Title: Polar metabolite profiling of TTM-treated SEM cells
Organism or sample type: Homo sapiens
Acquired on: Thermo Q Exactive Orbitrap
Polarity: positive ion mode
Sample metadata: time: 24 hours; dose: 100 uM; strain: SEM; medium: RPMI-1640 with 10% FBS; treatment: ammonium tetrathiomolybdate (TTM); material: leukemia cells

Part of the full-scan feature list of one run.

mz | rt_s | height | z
170.058 | 535 | 3.2e6 | 1
348.071 | 535 | 2.6e6 | 1
228.111 | 535 | 1.0e6 | -
170.045 | 536 | 1.4e6 | -
664.118 | 538 | 3.1e6 | 1
120.066 | 539 | 1.9e7 | 1
146.093 | 539 | 2.9e6 | 1
312.093 | 539 | 2.8e6 | 1
74.060 | 539 | 1.1e6 | -
201.051 | 541 | 1.8e6 | 1
219.062 | 541 | 1.3e6 | -
147.077 | 543 | 7.0e7 | 1
130.050 | 543 | 5.6e7 | 1
171.077 | 543 | 1.6e6 | -
101.071 | 543 | 1.0e6 | -
126.022 | 544 | 1.0e7 | 1
84.045 | 544 | 3.6e6 | 1
249.109 | 546 | 7.3e6 | 1
342.104 | 550 | 1.4e6 | -
133.061 | 551 | 4.3e6 | 1
316.103 | 552 | 9.5e5 | 1
190.072 | 553 | 2.9e6 | 1
263.088 | 554 | 4.3e6 | 1
90.055 | 555 | 3.3e6 | 1
233.077 | 560 | 3.2e6 | 1
363.093 | 560 | 1.1e6 | 1
104.071 | 561 | 1.6e6 | -
290.099 | 563 | 6.3e6 | 1
298.114 | 563 | 3.9e6 | -
192.087 | 567 | 6.5e6 | 1
144.066 | 568 | 5.8e6 | 1
252.108 | 568 | 1.8e6 | -
180.087 | 569 | 9.0e6 | 1
106.050 | 569 | 5.0e6 | -
76.040 | 569 | 2.0e6 | -
150.077 | 569 | 9.6e5 | -
148.061 | 570 | 7.4e7 | 1
162.077 | 570 | 3.5e7 | 1
165.088 | 570 | 6.0e6 | -
154.075 | 570 | 4.0e6 | -
84.045 | 570 | 3.6e6 | 1
156.077 | 570 | 2.1e6 | 1
136.061 | 572 | 9.6e6 | -
270.149 | 572 | 3.5e6 | 1
200.056 | 572 | 2.2e6 | -
216.064 | 572 | 1.9e6 | -
118.079 | 572 | 1.1e6 | -
399.145 | 573 | 4.0e6 | 1
104.107 | 576 | 3.2e7 | -
262.051 | 576 | 6.0e6 | 1
367.140 | 576 | 2.9e6 | 1
159.077 | 581 | 9.9e5 | -
104.107 | 582 | 3.9e7 | 1
136.061 | 582 | 3.0e7 | 1
118.050 | 582 | 1.4e6 | -
176.104 | 582 | 1.1e6 | -
505.071 | 585 | 4.7e7 | 1
688.137 | 585 | 2.1e6 | 1
176.056 | 585 | 1.9e6 | 1
184.081 | 585 | 9.3e5 | -
508.075 | 587 | 6.1e6 | 1
328.124 | 587 | 4.6e6 | 1
527.053 | 587 | 2.4e6 | 1
306.076 | 587 | 1.2e6 | 1
125.000 | 588 | 9.6e5 | -
184.074 | 589 | 1.6e8 | 1
220.082 | 589 | 4.5e6 | 1
178.072 | 589 | 2.6e6 | 1
206.056 | 589 | 1.6e6 | -
194.067 | 589 | 1.5e6 | -
275.088 | 590 | 1.6e6 | 1
428.038 | 591 | 2.5e6 | 1
242.127 | 591 | 1.0e6 | -
489.116 | 592 | 1.2e6 | 1
205.082 | 598 | 3.4e6 | 1
120.066 | 599 | 6.2e6 | 1
166.072 | 602 | 1.8e8 | 1
608.091 | 602 | 1.7e6 | 1
104.107 | 605 | 3.9e7 | 1
166.065 | 605 | 1.3e6 | -
318.083 | 607 | 1.1e6 | -
217.082 | 618 | 1.3e6 | 1
249.046 | 618 | 1.1e6 | -
238.093 | 619 | 8.5e6 | 1
284.098 | 619 | 6.0e6 | 1
254.088 | 619 | 5.8e6 | 1
230.066 | 619 | 4.7e6 | 1
224.077 | 619 | 4.0e6 | -
102.128 | 619 | 1.5e6 | -
293.099 | 619 | 1.3e6 | 1
314.109 | 623 | 6.0e6 | 1
263.124 | 626 | 1.7e6 | 1
308.098 | 630 | 1.5e6 | -
275.088 | 630 | 1.3e6 | 1
236.077 | 635 | 1.0e7 | 1
266.088 | 636 | 3.2e6 | -
272.077 | 636 | 3.1e6 | 1
338.109 | 636 | 1.4e6 | 1
278.088 | 642 | 1.6e6 | 1
248.077 | 642 | 9.4e5 | -
